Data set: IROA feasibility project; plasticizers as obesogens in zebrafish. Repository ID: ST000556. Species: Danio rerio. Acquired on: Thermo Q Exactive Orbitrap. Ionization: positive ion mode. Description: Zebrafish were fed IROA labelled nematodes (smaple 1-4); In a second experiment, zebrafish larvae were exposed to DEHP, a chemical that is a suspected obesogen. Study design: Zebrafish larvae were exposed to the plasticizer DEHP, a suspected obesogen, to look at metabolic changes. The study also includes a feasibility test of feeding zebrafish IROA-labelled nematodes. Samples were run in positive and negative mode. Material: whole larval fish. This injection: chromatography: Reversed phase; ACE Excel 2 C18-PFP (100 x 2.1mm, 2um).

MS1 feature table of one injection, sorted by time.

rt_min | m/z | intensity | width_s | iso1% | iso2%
9.71 | 125.096 | 6.2e4 | 12 | - | -
9.71 | 297.166 | 5.5e4 | 4 | - | -
9.71 | 325.124 | 4.1e4 | 4 | - | -
9.71 | 255.156 | 1.5e5 | 4 | - | -
9.71 | 155.106 | 1.4e5 | 19 | - | -
9.71 | 90.507 | 6.9e4 | 4 | - | -
9.72 | 176.107 | 7.1e4 | 3 | - | -
9.72 | 83.037 | 5.6e4 | 7 | - | -
9.72 | 233.174 | 1.7e5 | 4 | 12 | -
9.73 | 109.101 | 1.0e5 | 18 | - | -
9.73 | 325.160 | 1.2e5 | 3 | 17 | -
9.73 | 253.141 | 5.4e4 | 6 | 17 | -
9.73 | 337.126 | 5.2e4 | 3 | 17 | -
9.73 | 337.162 | 4.9e4 | 4 | 22 | -
9.74 | 73.532 | 7.2e4 | 1 | - | -
9.74 | 155.090 | 5.2e4 | 3 | - | -
9.75 | 82.022 | 2.1e5 | 5 | - | -
9.76 | 83.517 | 7.6e4 | 1 | - | -
9.76 | 73.532 | 7.0e4 | 3 | - | -
9.76 | 185.023 | 1.7e5 | 141 | - | -
9.77 | 369.189 | 1.0e5 | 4 | 21 | -
9.77 | 135.080 | 9.5e4 | 2 | - | -
9.78 | 211.096 | 1.6e5 | 2 | 12 | -
9.78 | 102.008 | 8.0e4 | 2 | - | -
9.78 | 149.059 | 1.6e5 | 2 | 13 | -
9.79 | 77.999 | 4.3e4 | 26 | - | -
9.79 | 130.522 | 6.0e4 | 89 | - | -
9.80 | 91.524 | 1.1e5 | 3 | - | -
9.80 | 83.037 | 5.6e4 | 8 | - | -
9.80 | 112.018 | 3.0e5 | 372 | - | -
9.81 | 90.550 | 7.7e4 | 1 | - | -
9.81 | 197.117 | 6.2e4 | 4 | - | -
9.81 | 83.536 | 7.0e4 | 77 | - | -
9.81 | 165.113 | 3.9e4 | 64 | - | -
9.82 | 102.532 | 2.2e5 | 112 | - | -
9.82 | 295.151 | 1.4e5 | 3 | 15 | -
9.82 | 129.091 | 1.0e5 | 3 | - | -
9.83 | 215.127 | 5.9e4 | 4 | - | -
9.83 | 157.122 | 9.5e4 | 3 | 7 | -
9.83 | 90.507 | 7.0e4 | 6 | - | -
